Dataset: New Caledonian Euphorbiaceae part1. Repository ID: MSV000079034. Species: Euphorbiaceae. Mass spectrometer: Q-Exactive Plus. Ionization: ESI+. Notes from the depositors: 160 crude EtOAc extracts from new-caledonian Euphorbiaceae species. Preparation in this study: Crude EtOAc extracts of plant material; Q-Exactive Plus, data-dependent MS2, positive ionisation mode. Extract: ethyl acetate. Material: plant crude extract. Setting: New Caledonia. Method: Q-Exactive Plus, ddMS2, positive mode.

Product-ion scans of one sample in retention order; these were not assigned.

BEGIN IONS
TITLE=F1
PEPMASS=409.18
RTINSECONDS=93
65.0793 1
65.0828 2
409.1830 100
END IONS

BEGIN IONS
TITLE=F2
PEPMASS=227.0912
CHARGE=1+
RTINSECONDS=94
55.0185 5
63.9306 4
73.0289 46
85.0290 2
95.0494 4
109.0648 2
114.0914 8
123.0441 10
140.0466 43
141.0500 3
155.0701 41
156.0736 3
165.0070 2
167.0033 6
167.0700 3
179.0699 3
181.0493 100
182.0529 8
209.0807 15
END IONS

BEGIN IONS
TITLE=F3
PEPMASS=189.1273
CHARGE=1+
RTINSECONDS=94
64.0846 8
67.0546 2
69.0340 6
79.0214 3
84.0448 3
91.0545 5
93.0700 2
95.0857 2
105.0701 9
107.0856 3
112.1121 3
117.0698 3
119.0856 16
129.0698 3
130.1228 5
131.0856 6
133.0647 5
133.1012 5
143.0851 6
144.9469 4
145.1010 19
147.0802 12
147.1165 24
156.0932 32
157.0969 2
159.1166 16
160.0879 2
161.0957 3
161.1322 5
171.1166 75
172.1199 6
172.1333 2
174.1035 10
189.1271 100
END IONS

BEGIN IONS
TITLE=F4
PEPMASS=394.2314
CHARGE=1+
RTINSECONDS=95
266.1833 25
267.1862 2
377.2026 1
394.2307 100
END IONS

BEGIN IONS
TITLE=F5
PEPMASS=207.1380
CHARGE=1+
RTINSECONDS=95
67.0548 13
69.0340 7
81.0703 9
83.0494 5
85.0288 65
85.0651 13
91.0545 6
93.0702 13
95.0493 6
95.0858 100
105.0701 18
107.0857 25
109.0647 8
109.1012 15
119.0856 33
121.0647 6
121.1012 24
123.0805 73
123.1168 55
125.0596 5
131.0854 8
133.1015 7
137.0959 7
145.1010 8
147.0802 13
147.1167 26
149.0959 89
150.0992 6
151.0752 8
161.0961 6
161.1322 28
163.1117 9
165.1272 16
171.1164 11
189.1272 37
207.1376 55
END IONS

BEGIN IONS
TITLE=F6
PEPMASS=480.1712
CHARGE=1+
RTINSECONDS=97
57.0341 4
69.0340 19
73.0289 7
85.0289 23
87.0445 30
97.0286 25
115.0391 34
121.0286 10
133.0493 22
137.0234 42
145.0496 3
169.0494 100
170.0531 3
379.2691 18
380.2701 3
477.1635 2
END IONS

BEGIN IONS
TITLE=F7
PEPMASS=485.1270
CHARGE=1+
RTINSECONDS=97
96.0811 8
100.0765 3
114.0915 100
115.0948 6
128.0706 10
131.1181 9
209.1652 10
210.1490 5
226.1916 4
227.1753 61
228.1593 6
228.1787 9
244.2020 11
317.0845 4
340.2590 33
341.2656 7
357.2857 8
453.1004 5
485.1266 35
END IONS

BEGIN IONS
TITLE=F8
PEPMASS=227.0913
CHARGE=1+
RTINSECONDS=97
55.0185 4
64.0774 3
73.0289 44
95.0496 4
114.0914 4
123.0441 9
140.0467 43
155.0701 37
156.0735 2
167.0035 3
167.0697 2
179.0699 2
181.0493 100
182.0527 7
209.0806 15
END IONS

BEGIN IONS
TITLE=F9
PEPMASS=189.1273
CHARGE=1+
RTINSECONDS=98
67.0549 2
69.0341 6
79.0218 3
79.0545 1
81.0339 2
81.0702 2
84.0447 3
91.0547 4
93.0702 2
95.0496 2
105.0702 13
107.0856 3
117.0700 3
119.0857 22
129.0698 3
131.0855 7
133.0646 4
133.1012 9
135.0801 2
143.0855 5
144.9472 6
145.1012 12
146.1085 1
147.0803 19
147.1167 21
156.0932 20
157.0967 2
159.0795 1
159.1167 9
160.0880 3
161.0963 6
161.1323 15
171.1167 46
172.1204 4
174.1037 18
189.1273 100
END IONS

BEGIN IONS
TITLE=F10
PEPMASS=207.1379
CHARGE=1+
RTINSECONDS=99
67.0548 14
69.0342 6
83.0496 6
85.0291 7
85.0652 11
91.0547 5
93.0703 12
95.0496 5
95.0859 100
96.0893 5
105.0701 20
107.0858 24
109.0650 8
119.0857 33
121.0651 6
121.1013 21
123.0805 78
123.1169 14
124.0839 6
131.0857 8
133.1010 6
135.1171 4
137.0960 8
145.1010 6
147.0806 10
147.1168 27
149.0960 79
150.0997 7
151.0752 6
161.1323 28
163.1113 6
165.1275 17
171.1164 8
174.1040 6
189.1273 40
207.1378 40
END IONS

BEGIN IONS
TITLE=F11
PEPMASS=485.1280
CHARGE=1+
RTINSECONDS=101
96.0810 5
97.0286 8
114.0916 50
160.0136 5
177.0053 4
185.0109 6
191.1430 6
211.8442 4
227.1753 23
317.0829 56
321.0583 9
453.0988 9
468.2112 6
485.1277 100
END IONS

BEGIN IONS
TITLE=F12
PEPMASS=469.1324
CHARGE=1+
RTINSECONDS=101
95.0495 5
123.0440 16
155.0701 18
167.0702 4
175.0361 18
181.0491 5
183.0649 14
185.0419 5
208.0724 3
229.0682 7
275.0738 3
317.0840 100
318.0873 9
337.0887 7
469.1311 91
END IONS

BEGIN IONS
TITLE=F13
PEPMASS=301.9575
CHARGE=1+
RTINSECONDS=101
55.9350 4
61.0114 8
62.0191 100
63.8840 13
71.9299 10
72.9376 5
90.9479 6
105.9171 4
114.0914 30
116.9093 2
133.9480 4
134.9195 8
151.9583 9
152.9302 3
161.9431 13
178.9455 5
179.9535 9
223.9435 18
END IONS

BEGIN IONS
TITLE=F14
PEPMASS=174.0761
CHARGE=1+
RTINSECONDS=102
57.0342 8
60.0450 44
68.0500 2
69.0340 8
84.0448 25
85.0287 9
86.0606 3
96.0447 11
97.0287 80
98.0320 2
102.0552 10
105.0702 3
114.0551 48
115.0392 8
119.0858 7
131.0855 7
132.0654 6
133.1011 5
138.0551 2
145.1010 3
156.0653 2
158.1084 2
174.0760 100
END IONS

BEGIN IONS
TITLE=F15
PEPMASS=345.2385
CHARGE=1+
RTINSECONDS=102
55.0547 3
69.0704 3
96.0810 7
114.0915 100
115.0754 3
115.0949 4
132.1018 16
214.1437 3
227.1752 9
228.1591 58
229.1623 4
245.1856 16
269.1533 3
327.2274 21
328.2314 2
END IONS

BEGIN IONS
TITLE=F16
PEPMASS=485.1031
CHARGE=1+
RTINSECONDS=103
69.0337 3
71.0933 2
98.9753 6
114.0914 19
130.9544 3
143.0014 6
158.9951 34
159.0074 5
161.0119 4
177.0065 15
185.0116 15
189.0069 5
201.0068 6
203.0223 5
219.0168 14
227.1753 5
237.0278 3
317.0837 100
318.0851 4
321.0558 12
335.0518 11
387.4006 3
453.0994 24
454.1012 4
467.0934 5
END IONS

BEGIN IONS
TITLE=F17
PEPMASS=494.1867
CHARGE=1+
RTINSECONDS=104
65.0058 9
71.0496 37
75.0446 2
85.0287 47
87.0444 4
121.0283 3
129.0546 11
137.0230 5
169.0493 9
234.9896 5
262.1504 2
362.2404 2
379.2674 100
380.2712 33
407.2616 9
477.2940 2
END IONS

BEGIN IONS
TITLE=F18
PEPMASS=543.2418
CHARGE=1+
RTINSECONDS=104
65.0825 1
65.0860 1
114.0918 1
203.0400 1
333.0786 4
335.0945 12
336.0984 1
411.2001 1
543.2413 100
END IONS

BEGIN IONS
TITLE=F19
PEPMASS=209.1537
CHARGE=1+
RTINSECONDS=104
55.0549 10
69.0341 13
69.0705 22
71.0498 12
81.0703 12
83.0496 25
83.0860 12
93.0703 19
95.0495 8
95.0859 37
97.0652 16
107.0858 56
109.0651 24
109.1014 25
111.0807 13
121.0650 13
121.1013 46
123.0803 10
123.1170 7
125.0961 21
133.1012 39
135.0805 17
135.1168 85
147.1167 12
149.0596 10
149.0959 14
149.1325 40
151.1117 100
152.1151 7
153.0909 22
163.1481 24
173.1324 27
177.0544 12
185.9643 8
191.1430 63
209.1535 32
END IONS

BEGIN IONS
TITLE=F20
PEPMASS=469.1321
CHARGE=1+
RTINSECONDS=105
175.0363 18
185.0420 5
229.0676 5
317.0839 100
318.0866 8
337.0901 7
469.1310 88
END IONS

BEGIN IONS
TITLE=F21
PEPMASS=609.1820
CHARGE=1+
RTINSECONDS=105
57.0340 3
71.0497 27
85.0288 34
129.0545 3
297.0752 19
301.0707 3
309.0749 3
313.0701 100
314.0739 9
325.0707 4
327.0857 14
337.0695 3
338.0761 2
339.0858 19
343.0807 97
344.0835 11
351.0859 10
353.1019 18
355.0820 4
363.0875 4
367.0808 57
368.0837 5
379.0805 9
381.0967 6
391.0807 22
392.0816 3
397.0914 4
409.0913 20
410.0958 3
427.1023 11
END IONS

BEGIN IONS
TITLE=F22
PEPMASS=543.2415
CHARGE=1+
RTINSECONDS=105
203.0402 1
275.0740 1
333.0787 4
334.0822 1
335.0947 18
336.0981 4
337.1008 1
411.1986 1
453.2091 1
543.2411 100
END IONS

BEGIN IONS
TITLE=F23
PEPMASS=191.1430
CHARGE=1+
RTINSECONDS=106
55.0548 1
69.0340 9
69.0704 4
81.0703 1
83.0496 8
83.0858 1
91.0546 1
93.0703 2
95.0494 1
95.0857 2
97.0649 1
105.0701 1
107.0857 13
109.0647 1
119.0856 2
121.0650 2
121.1011 7
123.0804 1
131.0853 5
133.1010 8
134.1048 1
135.0803 7
135.1165 2
137.0959 1
145.1009 2
147.1164 4
148.0880 1
149.0959 3
149.1323 4
158.1088 3
161.0952 1
163.1475 1
173.1322 11
174.1360 1
176.1191 1
191.1427 100
END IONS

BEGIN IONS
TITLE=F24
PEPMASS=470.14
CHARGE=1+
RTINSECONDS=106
69.0336 2
114.0914 5
175.0365 18
176.0397 3
185.0423 4
227.1750 2
228.1594 2
229.0681 6
275.0728 4
317.0840 100
318.0876 23
319.0882 3
337.0891 6
437.1051 3
470.1348 32
END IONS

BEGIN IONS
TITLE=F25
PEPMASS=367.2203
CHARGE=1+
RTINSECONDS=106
114.0914 6
211.9762 2
216.9788 2
224.9841 2
233.9605 6
241.9869 6
259.9760 3
265.9870 2
324.0618 8
339.0858 79
340.0893 11
349.2081 4
367.2195 100
END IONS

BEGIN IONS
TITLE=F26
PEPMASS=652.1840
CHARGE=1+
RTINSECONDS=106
131.9503 13
149.9608 19
157.9658 11
161.9608 13
173.9606 41
175.9764 12
181.9658 9
185.9608 20
187.9763 20
191.1430 14
191.9534 37
191.9710 13
192.9615 21
197.9607 17
199.9765 56
203.9702 15
204.9616 16
209.9635 15
215.9711 83
216.9791 30
217.9867 16
227.9709 11
228.9780 9
233.9819 48
239.9713 8
241.9869 13
245.9813 14
246.9895 24
257.9822 25
275.9923 100
318.0025 12
322.0857 20
323.0926 8
335.0931 8
336.0133 9
365.1032 11
END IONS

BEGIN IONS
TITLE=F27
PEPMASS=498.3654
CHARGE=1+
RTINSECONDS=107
96.0810 5
113.1075 3
114.0915 100
115.0948 4
131.1178 6
142.0859 3
159.0051 5
209.1647 6
226.1911 8
227.1752 18
228.1591 9
244.2018 9
321.0578 16
322.2491 3
331.0991 7
339.2754 4
340.2579 5
341.2406 2
357.2856 4
467.1156 12
END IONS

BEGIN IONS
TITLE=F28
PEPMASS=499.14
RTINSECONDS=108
96.0811 4
113.1075 3
114.0915 100
115.0948 7
131.1179 6
142.0861 3
159.0051 5
209.1646 7
226.1912 6
227.1750 17
228.1594 8
228.1793 2
244.2018 8
321.0579 23
322.0621 2
322.2488 3
331.0994 11
339.2755 3
340.2577 5
341.2401 2
349.0531 2
357.2859 3
467.1157 16
468.1187 3
END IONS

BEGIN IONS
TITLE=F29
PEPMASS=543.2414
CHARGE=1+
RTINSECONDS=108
65.0864 2
105.9466 1
114.0917 4
116.8376 1
244.2043 1
275.0731 1
305.9651 1
306.0803 1
333.0796 3
335.0946 12
390.9388 1
411.1984 1
428.5043 1
543.2408 100
END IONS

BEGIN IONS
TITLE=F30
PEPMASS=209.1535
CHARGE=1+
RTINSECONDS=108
55.0548 12
69.0340 12
69.0704 25
71.0497 17
81.0703 12
83.0496 33
83.0861 9
93.0701 19
95.0493 9
95.0858 37
97.0649 17
107.0857 61
109.0649 20
109.1013 27
111.0806 12
119.0857 11
121.0648 24
121.1012 45
123.0805 8
125.0960 19
131.0855 16
133.1011 38
135.0803 20
135.1167 76
145.1006 9
147.1168 12
149.0593 14
149.0957 20
149.1323 36
151.1115 100
153.0907 21
163.1478 25
173.1322 24
177.0546 22
191.1427 59
209.1532 31
END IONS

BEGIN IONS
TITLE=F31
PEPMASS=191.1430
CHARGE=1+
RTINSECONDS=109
55.0548 1
61.0112 1
69.0340 7
69.0704 3
81.0703 2
83.0496 8
83.0858 1
93.0701 2
95.0857 1
97.0650 1
105.0700 2
107.0492 1
107.0857 12
108.0892 1
109.0652 1
119.0855 2
121.0649 2
121.1013 6
123.0806 1
131.0855 5
133.1011 7
135.0804 8
135.1172 2
145.1008 3
147.1167 4
149.0960 3
149.1323 4
150.9505 1
158.1085 2
163.1476 2
173.1324 10
176.1198 1
191.1429 100
END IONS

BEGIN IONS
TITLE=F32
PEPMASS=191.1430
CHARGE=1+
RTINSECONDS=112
61.0113 11
62.0192 5
69.0341 8
69.0704 4
79.0216 3
79.0546 1
81.0703 2
83.0496 8
83.0859 2
93.0703 3
95.0859 3
97.0650 2
105.0703 4
107.0858 16
109.0651 2
109.1012 2
119.0856 4
121.0650 3
121.1012 9
131.0855 9
133.1012 13
135.0803 10
135.1164 3
145.1009 6
146.9456 3
147.1168 5
149.0959 4
149.1323 5
150.9509 9
158.1093 3
163.0751 2
163.1477 2
168.9613 4
173.1324 16
174.1357 2
191.1429 100
END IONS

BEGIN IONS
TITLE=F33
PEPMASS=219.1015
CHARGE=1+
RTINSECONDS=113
61.0113 8
105.0699 3
129.0699 11
131.0855 29
133.1013 4
134.9561 20
141.0698 16
145.1010 3
150.9510 15
152.9667 11
157.0108 18
157.0647 17
158.0132 3
158.0724 7
159.0065 21
159.0804 30
159.1164 3
161.0962 6
163.0751 3
168.9611 5
169.0645 15
170.0718 5
173.0960 3
174.0674 47
175.0750 12
178.9455 3
186.0674 10
187.0745 3
189.0909 100
190.0946 9
191.1067 6
192.9620 18
196.9569 4
201.0909 40
202.0947 4
219.1013 41
END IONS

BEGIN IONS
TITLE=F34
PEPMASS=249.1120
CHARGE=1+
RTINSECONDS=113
63.9520 9
128.0621 6
129.0698 20
131.0855 34
133.0647 5
133.1009 4
141.0693 6
143.0855 8
144.0570 6
145.0649 6
153.0698 5
157.0646 16
159.0803 74
160.0838 5
161.0959 22
169.0759 6
170.0721 6
171.0803 13
173.0595 6
175.0748 5
187.0752 48
188.0808 6
189.0908 28
198.0672 4
199.0752 10
203.0700 5
204.0779 31
205.0837 6
206.0937 4
216.0780 12
217.0841 4
218.0926 5
219.1009 5
221.1163 6
231.1014 22
249.1118 100
END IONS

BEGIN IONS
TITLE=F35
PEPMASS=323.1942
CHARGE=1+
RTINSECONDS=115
96.0813 1
114.0916 2
192.0985 1
308.0681 4
309.0695 1
323.1940 100
END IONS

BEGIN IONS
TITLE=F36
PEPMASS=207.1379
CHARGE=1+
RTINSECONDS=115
67.0548 4
69.0341 5
69.0706 3
71.0497 3
81.0703 9
85.0289 100
86.0321 3
93.0703 3
95.0496 3
95.0858 5
105.0702 6
107.0858 10
109.0651 6
109.1014 21
119.0857 9
121.1013 13
123.0440 5
123.0808 6
123.1169 82
124.1202 5
125.0598 10
131.0855 4
133.1012 4
137.0959 3
145.1011 5
147.0804 6
147.1168 14
149.0961 26
151.0753 7
161.1324 5
163.1119 4
165.1272 5
171.1168 4
176.0830 6
189.1273 17
207.1379 40
END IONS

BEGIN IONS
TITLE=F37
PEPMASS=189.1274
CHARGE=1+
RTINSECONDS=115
69.0340 3
84.0449 7
91.0547 3
105.0702 7
117.0700 2
119.0857 16
129.0699 3
131.0854 5
133.1012 5
143.0854 4
144.9469 4
145.1012 19
146.1053 2
147.0804 10
147.1167 26
156.0933 29
159.1168 13
161.0962 5
161.1320 5
171.1167 71
172.1198 6
174.0677 2
174.1038 11
189.1273 100
END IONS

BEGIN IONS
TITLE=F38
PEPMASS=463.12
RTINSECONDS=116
114.0917 2
297.0761 1
301.0716 1
313.0709 3
315.0870 1
327.0878 1
329.0661 1
339.0867 1
343.0815 4
446.2630 22
463.1239 100
END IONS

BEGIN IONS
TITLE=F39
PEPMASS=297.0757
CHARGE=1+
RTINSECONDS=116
119.0493 2
121.0286 4
149.0231 2
179.0338 7
197.0441 3
267.0651 50
268.0685 6
269.0805 2
282.0519 4
297.0757 100
END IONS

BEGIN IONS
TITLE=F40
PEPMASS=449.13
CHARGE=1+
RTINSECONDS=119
268.0682 3
285.0730 3
286.0786 3
297.0755 38
298.0789 100
299.0814 25
310.0790 3
312.0947 2
323.0899 9
324.0944 28
325.0973 6
327.0862 13
328.0894 42
329.0919 11
337.1062 5
338.1101 26
339.1132 7
348.0950 3
351.0850 4
352.0894 23
353.0921 7
364.0894 10
365.0928 4
366.1046 4
376.0895 17
377.0923 5
394.1001 8
395.1037 2
412.1094 2
END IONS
